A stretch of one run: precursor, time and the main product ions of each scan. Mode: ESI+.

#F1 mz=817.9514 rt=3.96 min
m/z, Abundance
199.181, 324
217.081, 254
227.180, 347
231.169, 1000
245.075, 424
337.253, 163
358.161, 388
412.285, 299
421.279, 162
430.295, 190
475.220, 176
496.279, 194
528.258, 417
536.245, 184

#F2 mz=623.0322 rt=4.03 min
m/z, Abundance
289.943, 63
331.953, 125
351.958, 91
393.970, 239
413.974, 126
415.971, 152
455.987, 206
457.983, 65
475.994, 216
477.989, 397
540.006, 1000
541.010, 140
558.017, 351
623.030, 928

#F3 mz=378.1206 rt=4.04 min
m/z, Abundance
130.049, 836
153.068, 237
154.078, 291
189.046, 1000
191.043, 176
206.072, 333
244.089, 249
249.077, 657
251.076, 218
254.116, 236
272.086, 205
290.094, 235
318.088, 978
320.081, 202

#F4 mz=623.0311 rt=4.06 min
m/z, Abundance
289.943, 64
331.954, 105
351.959, 64
393.970, 203
413.979, 131
415.972, 136
455.989, 184
457.986, 59
475.993, 226
477.988, 359
540.006, 1000
541.009, 106
558.017, 307
623.034, 994

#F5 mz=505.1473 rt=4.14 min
m/z, Abundance
130.049, 161
154.051, 219
189.046, 485
191.044, 158
249.078, 194
254.118, 92
257.075, 157
272.083, 132
275.092, 120
290.094, 144
318.087, 1000
319.092, 199
320.085, 268
430.116, 95

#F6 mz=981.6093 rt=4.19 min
m/z, Abundance
337.251, 171
338.255, 43
412.282, 163
413.286, 42
462.265, 1000
463.269, 309
464.268, 100
480.275, 401
481.279, 120
482.277, 43
498.287, 233
499.292, 70
516.296, 108

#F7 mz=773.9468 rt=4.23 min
m/z, Abundance
337.251, 154
338.255, 46
462.265, 1000
463.269, 289
464.267, 87
480.276, 446
481.281, 138
482.279, 41
498.287, 279
499.290, 83
516.297, 102

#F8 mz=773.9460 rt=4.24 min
m/z, Abundance
337.252, 171
462.266, 1000
463.269, 303
464.268, 90
480.276, 478
481.280, 137
482.278, 43
498.287, 294
499.293, 74
516.296, 95

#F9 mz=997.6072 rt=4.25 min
m/z, Abundance
337.251, 172
428.280, 172
429.279, 57
446.285, 146
462.266, 1000
463.269, 291
464.275, 121
480.277, 424
481.280, 118
486.281, 66
498.289, 218
499.288, 72
516.302, 68
538.280, 152

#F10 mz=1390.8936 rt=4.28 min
m/z, Abundance
446.289, 226
447.292, 63
464.299, 1000
465.302, 286
466.307, 49
927.596, 311
928.599, 176
929.602, 65

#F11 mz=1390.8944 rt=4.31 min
m/z, Abundance
428.280, 41
446.289, 221
447.292, 53
464.299, 1000
465.305, 279
466.311, 44
927.598, 95
928.600, 62

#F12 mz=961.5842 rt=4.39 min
m/z, Abundance
335.237, 268
410.266, 250
412.284, 242
428.277, 468
429.283, 144
430.292, 149
446.289, 923
447.291, 241
448.304, 110
462.264, 108
464.287, 1000
465.290, 215
480.275, 320
498.288, 126

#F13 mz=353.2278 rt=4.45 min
m/z, Abundance
105.069, 67
119.085, 91
131.088, 86
147.108, 55
157.101, 80
159.111, 103
161.130, 63
183.117, 54
185.127, 80
199.146, 54
209.137, 58
211.145, 80
213.161, 74
353.229, 1000

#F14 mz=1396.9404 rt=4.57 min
m/z, Abundance
412.282, 113
430.293, 305
431.297, 83
448.304, 274
449.307, 79
466.314, 1000
467.318, 276
468.322, 46
931.627, 526
932.630, 305
933.633, 93

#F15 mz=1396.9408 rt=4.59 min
m/z, Abundance
412.283, 126
430.294, 328
431.298, 89
448.304, 292
449.309, 86
466.315, 1000
467.318, 292
468.322, 53
931.627, 286
932.632, 173
933.635, 53

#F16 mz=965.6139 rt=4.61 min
m/z, Abundance
337.251, 195
338.257, 54
412.283, 1000
413.286, 285
414.290, 48
430.293, 739
431.298, 219
448.304, 267
449.307, 76
464.282, 375
465.285, 118
466.313, 253
467.318, 76
482.292, 41

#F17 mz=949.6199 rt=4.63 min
m/z, Abundance
339.267, 44
412.284, 58
414.296, 106
430.293, 49
432.309, 79
464.281, 1000
465.285, 285
466.286, 94
482.292, 103

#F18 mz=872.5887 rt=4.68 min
m/z, Abundance
319.241, 58
337.251, 247
338.254, 62
412.283, 1000
413.286, 311
414.289, 41
430.293, 659
431.297, 184
448.303, 192
449.309, 63
466.315, 157
467.319, 46

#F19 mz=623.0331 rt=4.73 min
m/z, Abundance
289.942, 82
331.954, 107
351.959, 78
393.970, 242
413.976, 160
415.972, 141
455.986, 219
457.987, 70
475.992, 230
477.989, 413
540.006, 1000
541.011, 139
558.019, 351
623.033, 991

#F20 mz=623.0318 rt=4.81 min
m/z, Abundance
289.943, 71
331.950, 120
351.962, 95
393.970, 203
413.975, 170
415.971, 139
455.985, 195
457.983, 62
475.996, 220
477.987, 372
540.005, 990
541.007, 102
558.019, 324
623.032, 1000

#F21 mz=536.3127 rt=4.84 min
m/z, Abundance
125.014, 275
127.013, 78
179.062, 344
181.057, 76
189.045, 65
206.071, 46
207.057, 1000
208.060, 129
209.053, 286
224.083, 429
225.087, 64
226.079, 74

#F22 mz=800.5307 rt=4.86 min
m/z, Abundance
353.229, 832
354.231, 176
412.283, 64
413.264, 132
452.278, 44
468.273, 130
469.275, 60
470.288, 1000
471.289, 266
472.297, 87

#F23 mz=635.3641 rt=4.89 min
m/z, Abundance
177.162, 70
189.163, 40
244.088, 435
245.088, 102
246.084, 106
258.105, 74
441.337, 83
617.353, 393
618.352, 163
619.352, 199
620.346, 38
632.330, 37
633.341, 148
635.360, 1000

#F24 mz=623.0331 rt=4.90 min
m/z, Abundance
289.939, 93
331.952, 100
351.959, 79
353.954, 68
393.971, 279
413.976, 161
415.976, 160
455.989, 227
475.994, 227
477.990, 385
540.005, 967
541.010, 135
558.016, 392
623.032, 1000

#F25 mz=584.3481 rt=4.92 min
m/z, Abundance
149.133, 175
175.145, 108
204.057, 142
205.040, 1000
206.046, 143
207.038, 335
253.189, 105
255.209, 875
256.213, 167
283.244, 539
301.256, 113
566.320, 101
566.353, 122
584.352, 312

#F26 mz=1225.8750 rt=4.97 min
m/z, Abundance
355.262, 406
356.265, 105
373.272, 1000
374.276, 272
391.283, 91
799.573, 100
800.575, 55
817.583, 354
818.586, 191
819.590, 53

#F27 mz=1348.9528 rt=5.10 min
m/z, Abundance
414.298, 281
415.302, 79
432.309, 287
433.313, 88
450.319, 1000
451.323, 289
452.326, 46
899.636, 195
900.639, 114

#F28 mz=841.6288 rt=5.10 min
m/z, Abundance
339.264, 99
414.298, 1000
415.302, 299
416.304, 49
432.309, 172
433.315, 59
450.318, 83

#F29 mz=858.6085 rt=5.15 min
m/z, Abundance
339.266, 58
355.256, 47
411.248, 118
414.299, 1000
415.302, 305
432.307, 204
433.312, 65
450.321, 105
472.304, 275

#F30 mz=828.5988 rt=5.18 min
m/z, Abundance
339.262, 106
340.262, 42
381.217, 46
381.257, 46
412.287, 56
414.298, 1000
415.302, 314
416.300, 66
430.288, 48
432.301, 136
450.313, 98
472.303, 50

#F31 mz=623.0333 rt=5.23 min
m/z, Abundance
289.946, 98
331.954, 132
351.958, 87
393.969, 207
413.269, 127
413.979, 125
415.970, 150
455.983, 203
475.990, 243
477.986, 422
540.007, 1000
541.009, 127
558.018, 368
623.033, 999

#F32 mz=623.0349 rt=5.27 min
m/z, Abundance
331.954, 116
351.959, 87
393.972, 236
413.978, 135
415.972, 171
426.344, 125
455.989, 222
457.985, 79
475.997, 271
477.990, 427
540.008, 1000
541.008, 110
558.018, 330
623.034, 998

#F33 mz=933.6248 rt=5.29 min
m/z, Abundance
339.263, 68
414.298, 1000
415.301, 287
432.310, 245
433.314, 61
450.318, 61
466.297, 379
467.301, 112

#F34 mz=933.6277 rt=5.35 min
m/z, Abundance
126.021, 59
339.268, 80
412.277, 45
414.298, 1000
415.303, 282
432.310, 233
433.314, 48
450.316, 69
466.297, 359
467.297, 86
468.303, 50
472.304, 48
482.294, 96
488.288, 70

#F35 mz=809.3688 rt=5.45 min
m/z, Abundance
497.135, 1000
498.139, 273
499.133, 585
500.136, 122
501.130, 49

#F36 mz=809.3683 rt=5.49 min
m/z, Abundance
335.216, 51
363.149, 52
497.135, 1000
498.137, 284
499.134, 581
500.135, 136
501.133, 46

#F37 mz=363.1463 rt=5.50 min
m/z, Abundance
182.096, 75
196.112, 173
205.063, 106
206.070, 148
218.073, 368
238.159, 1000
239.164, 195
249.080, 191
274.134, 429
275.140, 83
276.131, 98
317.141, 307
319.138, 104
363.150, 100

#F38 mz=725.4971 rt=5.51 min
m/z, Abundance
335.218, 1000
336.222, 209
413.266, 155
723.534, 59

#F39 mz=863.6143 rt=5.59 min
m/z, Abundance
158.082, 51
321.254, 65
339.266, 160
414.298, 1000
415.301, 270
416.306, 44
432.309, 197
433.312, 65
472.296, 89
473.319, 40

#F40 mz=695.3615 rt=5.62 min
m/z, Abundance
277.205, 29
307.231, 40
333.198, 39
335.221, 197
336.226, 45
337.203, 30
414.308, 34
454.276, 30
676.348, 38
677.357, 291
678.349, 126
679.333, 91
680.372, 40
695.366, 1000

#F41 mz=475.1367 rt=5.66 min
m/z, Abundance
125.018, 99
179.064, 151
206.071, 359
207.056, 330
208.065, 135
209.055, 116
249.079, 1000
250.081, 207
251.075, 310
415.289, 114
472.301, 326
473.144, 103
473.307, 175
475.133, 160

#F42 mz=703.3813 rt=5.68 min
m/z, Abundance
184.070, 107
189.162, 77
195.129, 56
201.131, 50
229.196, 48
280.098, 62
295.227, 46
302.240, 57
355.270, 49
393.221, 48
473.305, 54
643.944, 47
644.023, 94
703.381, 1000

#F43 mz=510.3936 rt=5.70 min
m/z, Abundance
133.075, 54
161.129, 71
167.105, 56
464.309, 56
472.280, 164
490.291, 248
492.385, 1000
493.381, 390
494.394, 94
504.279, 52
508.144, 52
508.268, 58
508.297, 71
510.396, 396

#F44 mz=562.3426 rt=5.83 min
m/z, Abundance
135.119, 15
140.066, 44
141.064, 11
244.043, 13
244.090, 90
245.094, 17
246.065, 33
334.266, 13
344.137, 15
461.311, 12
472.255, 19
478.277, 12
520.298, 12
562.342, 1000

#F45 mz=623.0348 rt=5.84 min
m/z, Abundance
289.944, 80
331.956, 128
351.960, 162
393.965, 253
413.973, 114
415.974, 139
455.987, 159
457.977, 77
475.994, 324
477.987, 405
540.005, 903
541.010, 118
558.022, 342
623.030, 1000

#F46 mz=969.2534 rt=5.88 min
m/z, Abundance
495.120, 1000
496.123, 279
497.117, 630
498.120, 152
499.115, 84

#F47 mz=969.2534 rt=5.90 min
m/z, Abundance
495.119, 1000
496.124, 272
497.117, 629
498.120, 163
499.117, 97

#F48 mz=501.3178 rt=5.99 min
m/z, Abundance
127.038, 26
133.101, 23
147.110, 20
158.104, 20
162.133, 25
249.117, 25
339.257, 25
415.286, 172
416.285, 37
433.288, 44
483.304, 36
498.117, 22
499.129, 35
501.317, 1000

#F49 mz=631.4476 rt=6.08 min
m/z, Abundance
184.074, 53
301.207, 152
317.170, 104
319.224, 550
320.220, 81
335.218, 1000
336.201, 156
336.225, 224
337.223, 68
341.215, 43
353.097, 45
353.198, 676
354.171, 51
354.199, 93

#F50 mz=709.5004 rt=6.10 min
m/z, Abundance
189.016, 59
301.139, 149
319.223, 94
413.265, 1000
414.269, 201

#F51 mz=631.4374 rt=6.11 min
m/z, Abundance
317.164, 73
318.182, 45
319.225, 69
335.119, 53
335.190, 1000
336.146, 44
336.191, 205
336.217, 195
337.221, 42
353.128, 52
353.199, 707
354.201, 123
355.220, 41

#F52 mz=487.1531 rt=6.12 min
m/z, Abundance
125.013, 47
207.060, 72
220.087, 180
263.093, 1000
264.096, 155
265.091, 250
487.150, 241

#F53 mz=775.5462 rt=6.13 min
m/z, Abundance
301.218, 103
302.220, 45
319.224, 572
320.229, 126
321.241, 123
341.205, 51
478.292, 66
479.221, 61
479.312, 1000
480.318, 301
481.319, 65
497.318, 56

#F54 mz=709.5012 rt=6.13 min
m/z, Abundance
189.018, 43
224.084, 66
235.137, 56
277.213, 63
301.136, 155
317.214, 46
319.218, 142
321.244, 64
336.225, 54
413.262, 1000
414.266, 234
415.268, 57

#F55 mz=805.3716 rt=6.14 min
m/z, Abundance
285.070, 130
287.071, 78
301.142, 73
317.208, 103
319.178, 51
319.218, 125
321.238, 115
413.263, 577
414.269, 158
509.135, 1000
510.137, 221
510.280, 51
511.134, 498
512.134, 130

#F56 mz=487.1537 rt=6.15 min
m/z, Abundance
125.016, 59
207.057, 60
220.087, 136
263.093, 1000
264.100, 112
265.092, 176
487.155, 240

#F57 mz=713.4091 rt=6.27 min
m/z, Abundance
193.118, 138
195.100, 228
235.135, 191
279.157, 167
301.141, 137
319.215, 125
321.238, 173
335.219, 280
336.227, 542
337.231, 328
368.214, 394
413.264, 1000
414.267, 265
713.411, 398

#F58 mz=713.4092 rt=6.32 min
m/z, Abundance
193.120, 260
195.100, 369
221.112, 143
235.129, 184
279.157, 239
319.222, 334
335.211, 365
336.225, 1000
337.227, 307
351.209, 115
368.217, 630
401.179, 115
413.263, 277
713.404, 461

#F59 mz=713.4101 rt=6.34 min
m/z, Abundance
193.117, 234
195.098, 499
265.134, 243
277.213, 186
279.155, 271
318.218, 175
319.224, 541
335.217, 592
336.225, 1000
337.235, 446
368.216, 883
369.220, 207
413.262, 269
713.413, 659

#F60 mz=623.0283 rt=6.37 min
m/z, Abundance
289.944, 74
331.952, 93
351.961, 103
393.960, 178
413.979, 138
415.971, 197
455.987, 216
475.993, 206
477.992, 346
478.990, 85
540.006, 1000
541.015, 128
558.013, 261
623.033, 988

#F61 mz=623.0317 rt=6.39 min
m/z, Abundance
291.942, 70
331.952, 130
351.954, 90
393.968, 279
413.976, 158
415.974, 184
455.988, 208
457.980, 72
475.990, 228
477.992, 461
540.006, 1000
541.009, 104
558.016, 376
623.033, 826

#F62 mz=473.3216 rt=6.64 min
m/z, Abundance
101.007, 23
105.078, 23
158.107, 24
178.091, 29
207.048, 35
209.060, 39
224.083, 35
235.126, 25
239.185, 27
301.157, 30
413.248, 32
414.273, 53
454.279, 36
473.328, 1000

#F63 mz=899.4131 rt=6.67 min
m/z, Abundance
260.069, 44
285.077, 183
287.074, 69
413.264, 44
509.136, 1000
510.140, 276
511.134, 659
512.135, 148
513.135, 56

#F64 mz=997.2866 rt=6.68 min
m/z, Abundance
285.077, 89
509.136, 1000
510.138, 237
511.130, 552
512.138, 149
513.132, 89

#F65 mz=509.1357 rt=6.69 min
m/z, Abundance
256.040, 148
260.081, 135
262.074, 53
263.092, 183
265.088, 53
284.072, 58
285.074, 1000
286.075, 183
287.073, 264
288.078, 40
509.133, 334

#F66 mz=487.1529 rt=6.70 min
m/z, Abundance
185.121, 45
220.087, 99
263.094, 1000
264.098, 132
265.091, 236

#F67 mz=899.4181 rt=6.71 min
m/z, Abundance
184.050, 54
184.076, 113
260.078, 134
262.085, 58
285.078, 148
287.071, 62
509.053, 90
509.134, 1000
510.136, 250
511.039, 56
511.134, 585
512.133, 138
513.081, 43
513.116, 81

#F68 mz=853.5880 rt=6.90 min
m/z, Abundance
184.075, 97
301.141, 121
413.264, 1000
414.267, 272
415.272, 57

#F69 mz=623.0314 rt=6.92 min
m/z, Abundance
208.090, 330
210.089, 90
331.950, 151
393.969, 243
413.973, 176
415.973, 174
455.988, 274
475.993, 200
477.992, 360
540.008, 1000
541.000, 103
557.930, 84
558.018, 324
623.033, 891

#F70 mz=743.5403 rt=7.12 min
m/z, Abundance
301.139, 120
413.263, 1000
414.269, 278

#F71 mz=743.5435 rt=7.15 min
m/z, Abundance
184.075, 43
301.141, 139
302.147, 41
413.263, 1000
414.266, 296
415.271, 40

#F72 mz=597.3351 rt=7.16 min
m/z, Abundance
307.041, 54
315.194, 52
346.179, 57
352.177, 56
401.316, 55
421.207, 53
421.311, 1000
422.311, 414
423.315, 77
439.325, 56
440.319, 65
597.329, 296

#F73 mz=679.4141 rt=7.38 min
m/z, Abundance
184.074, 35
193.119, 24
265.143, 15
325.200, 15
335.226, 17
337.230, 26
401.144, 17
401.192, 14
401.235, 15
621.983, 18
677.275, 14
677.315, 24
677.387, 45
679.415, 1000

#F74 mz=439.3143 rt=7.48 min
m/z, Abundance
145.102, 74
147.115, 43
177.164, 58
184.077, 30
187.154, 44
189.160, 35
233.150, 44
247.168, 38
301.222, 39
422.311, 29
437.193, 74
437.273, 36
437.306, 49
439.316, 1000

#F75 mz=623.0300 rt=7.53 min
m/z, Abundance
289.941, 90
331.949, 131
351.961, 93
393.972, 311
413.976, 231
415.969, 165
455.988, 146
457.982, 79
475.991, 296
477.990, 342
540.005, 1000
541.010, 138
558.018, 344
623.031, 795

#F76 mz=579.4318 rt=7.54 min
m/z, Abundance
301.209, 1000
302.215, 212
325.212, 161

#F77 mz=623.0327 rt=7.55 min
m/z, Abundance
329.955, 67
331.956, 98
393.971, 226
413.975, 145
415.970, 73
455.987, 212
457.985, 73
475.991, 188
477.987, 344
478.983, 67
540.006, 1000
541.006, 171
558.014, 284
623.027, 740

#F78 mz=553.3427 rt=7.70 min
m/z, Abundance
170.024, 1000
171.024, 72
273.105, 86
406.306, 110
407.296, 44
489.341, 95
553.341, 111

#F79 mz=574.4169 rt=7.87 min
m/z, Abundance
175.022, 45
180.140, 26
203.047, 25
244.085, 70
246.069, 34
273.117, 35
572.288, 35
574.420, 1000

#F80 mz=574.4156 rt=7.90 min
m/z, Abundance
134.999, 36
167.123, 34
195.127, 34
222.077, 41
244.089, 184
244.953, 34
244.981, 37
246.085, 43
277.226, 33
301.210, 50
331.798, 34
557.416, 34
574.416, 1000

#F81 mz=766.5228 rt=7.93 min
m/z, Abundance
135.005, 91
184.069, 379
185.070, 86
217.080, 93
226.951, 64
368.859, 66
450.279, 61
468.269, 343
469.247, 89
469.290, 110
486.282, 1000
487.278, 303
488.283, 88
766.523, 139

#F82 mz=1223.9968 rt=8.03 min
m/z, Abundance
423.321, 1000
424.324, 290
425.327, 42
441.333, 298
442.336, 93
464.344, 60

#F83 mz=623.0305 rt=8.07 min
m/z, Abundance
289.944, 96
331.951, 155
351.955, 139
393.967, 164
413.977, 205
415.976, 194
455.989, 259
457.987, 106
475.996, 299
477.982, 443
540.002, 923
541.013, 134
558.013, 342
623.034, 1000

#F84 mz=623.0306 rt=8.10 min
m/z, Abundance
289.939, 111
331.959, 105
351.963, 141
393.972, 276
395.967, 136
413.979, 187
415.946, 104
455.983, 197
475.996, 171
477.987, 365
540.007, 1000
541.007, 130
558.018, 362
623.033, 945

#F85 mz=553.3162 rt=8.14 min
m/z, Abundance
170.022, 875
170.090, 66
171.035, 84
184.062, 60
198.096, 80
255.019, 69
259.204, 56
273.099, 117
298.333, 56
408.313, 59
550.637, 99
551.307, 80
551.614, 108
553.311, 1000

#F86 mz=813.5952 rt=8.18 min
m/z, Abundance
146.976, 68
184.072, 1000
185.077, 103
200.957, 80
226.949, 46
413.266, 213
414.270, 78

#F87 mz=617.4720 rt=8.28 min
m/z, Abundance
317.210, 76
335.217, 891
336.219, 171
539.985, 54
615.355, 46
615.463, 462
617.476, 1000

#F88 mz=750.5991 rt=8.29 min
m/z, Abundance
184.069, 44
301.136, 122
302.140, 42
413.265, 1000
414.267, 219
415.265, 43

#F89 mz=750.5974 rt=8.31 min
m/z, Abundance
184.076, 113
301.142, 147
413.260, 1000
414.264, 252

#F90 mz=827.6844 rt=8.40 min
m/z, Abundance
184.071, 165
226.945, 50
425.338, 1000
426.343, 216

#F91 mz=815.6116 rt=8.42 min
m/z, Abundance
135.007, 81
184.073, 1000
200.951, 102
216.932, 43
301.139, 79
336.927, 59
404.913, 42
413.261, 713
414.266, 169

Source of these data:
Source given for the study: animalia
Instrument: maXis
Preparation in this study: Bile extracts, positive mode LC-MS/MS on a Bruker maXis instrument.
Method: positive mode LC-MS/MS, maXis
Material: bile
Study: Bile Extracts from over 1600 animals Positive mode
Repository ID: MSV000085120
